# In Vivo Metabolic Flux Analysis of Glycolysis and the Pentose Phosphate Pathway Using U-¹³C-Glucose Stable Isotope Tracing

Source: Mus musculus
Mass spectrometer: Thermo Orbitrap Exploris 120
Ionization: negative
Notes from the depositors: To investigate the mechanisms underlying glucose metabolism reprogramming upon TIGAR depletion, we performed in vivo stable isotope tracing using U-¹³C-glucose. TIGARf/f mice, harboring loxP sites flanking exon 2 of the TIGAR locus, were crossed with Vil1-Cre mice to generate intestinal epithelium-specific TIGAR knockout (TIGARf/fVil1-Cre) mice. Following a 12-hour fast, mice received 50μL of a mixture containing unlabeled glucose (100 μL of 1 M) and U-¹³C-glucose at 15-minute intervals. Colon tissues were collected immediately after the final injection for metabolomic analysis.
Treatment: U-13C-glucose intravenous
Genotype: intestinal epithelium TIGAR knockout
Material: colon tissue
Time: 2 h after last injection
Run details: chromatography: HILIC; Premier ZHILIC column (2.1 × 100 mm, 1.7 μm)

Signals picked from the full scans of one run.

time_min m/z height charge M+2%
3.51 256.2363 3.5e5 - -
3.52 170.8294 1.7e6 - -
3.52 92.0345 1.3e6 - -
3.52 195.9058 3.4e5 - -
3.52 312.9083 2.5e5 - -
3.52 92.9280 2.1e6 - -
3.52 74.0247 3.5e5 - -
3.52 302.0552 3.4e5 - -
3.52 110.8990 2.8e5 - -
3.52 96.9221 2.8e5 - -
3.52 116.0353 2.5e5 - -
3.53 94.9251 1.3e6 - -
3.53 127.8736 2.6e5 - -
3.53 157.9083 7.8e5 - -
3.53 195.8108 5.8e5 - -
3.53 168.9893 5.2e5 - -
3.53 134.0473 4.2e5 - -
3.53 130.0874 3.9e5 - -
3.53 282.2520 2.7e5 - -
3.54 137.8919 2.5e6 - -
3.54 155.9111 9.6e5 - -
3.54 163.8451 5.2e5 - -
3.54 165.8423 5.1e5 - -
3.54 280.7850 4.4e5 - -
3.54 165.8437 2.5e5 - -
3.54 163.8474 2.5e5 - -
3.54 138.8901 7.6e5 - -
3.54 258.7622 3.3e5 - -
3.54 277.7851 3.0e5 - -
3.54 278.7843 2.8e5 - -
3.54 236.7994 1.3e6 - -
3.54 153.8686 1.2e6 - -
3.54 234.8024 1.1e6 - -
3.54 168.8362 9.9e5 - -
3.54 232.8018 9.5e5 - -
3.54 230.8011 9.4e5 - -
3.54 233.7998 8.8e5 - -
3.54 231.8029 8.8e5 - -
3.54 296.7053 8.6e5 - -
3.54 155.8656 8.6e5 - -
3.54 228.8037 8.3e5 - -
3.54 234.7987 7.7e5 - -
3.54 233.8031 5.6e5 - -
3.54 236.8043 5.5e5 - -
3.54 238.7965 5.5e5 - -
3.54 238.8014 5.2e5 - -
3.54 199.8050 4.0e5 - -
3.54 232.7985 3.9e5 - -
3.54 146.0459 3.8e5 - -
3.54 260.7594 2.5e5 - -
3.55 294.7084 1.5e6 - -
3.55 292.7120 1.4e6 - -
3.55 197.8079 7.8e5 - -
3.55 295.7070 5.3e5 - -
3.55 290.7156 4.8e5 - -
3.55 298.7022 3.1e5 - -
3.55 297.7038 2.5e5 - -
3.55 293.7104 6.7e5 - -
3.55 191.9838 5.9e5 - -
3.55 234.8199 4.8e5 - -
3.55 291.7134 3.4e5 - -
3.55 236.8170 2.6e5 - -
3.56 144.8663 3.1e5 - -
3.57 116.9286 2.1e6 - -
3.57 236.9712 1.5e6 - -
3.57 169.8314 1.0e6 - -
3.58 102.0561 2.7e5 - -
3.58 170.8333 1.7e6 1 18
3.58 92.0345 9.6e5 - -
3.58 174.8291 4.4e5 - -
3.58 190.8593 3.2e5 - -
3.58 210.9314 3.0e5 - -
3.58 213.9263 2.9e5 - -
3.58 146.8634 2.6e5 - -
3.58 168.8362 1.1e6 - -
3.59 194.9058 5.5e5 - -
3.59 117.9287 4.2e5 - -
3.59 143.8949 2.6e5 - -
3.59 168.9893 3.7e5 - -
3.60 141.0169 1.0e6 - -
3.60 187.8848 8.1e5 - -
3.60 191.9838 7.9e5 1 -
3.60 211.9292 7.5e5 - -
3.60 189.8818 5.2e5 - -
3.61 98.9491 2.4e5 - -
3.61 202.0289 3.2e5 - -
3.62 117.9287 6.0e5 - -
3.63 236.9713 1.7e6 - -
3.63 217.0030 1.1e6 - -
3.63 190.9860 3.1e5 - -
3.63 194.9059 1.5e6 - -
3.63 117.9287 6.2e5 1 -
3.63 114.9341 3.1e5 - -
3.63 114.9493 2.6e5 - -
3.64 158.9391 1.8e6 - -
3.64 441.2031 3.6e5 - -
3.65 167.0132 4.1e5 - -
3.65 142.9986 3.7e5 - -
3.65 129.0194 6.2e5 - -
3.65 221.0529 2.9e5 - -
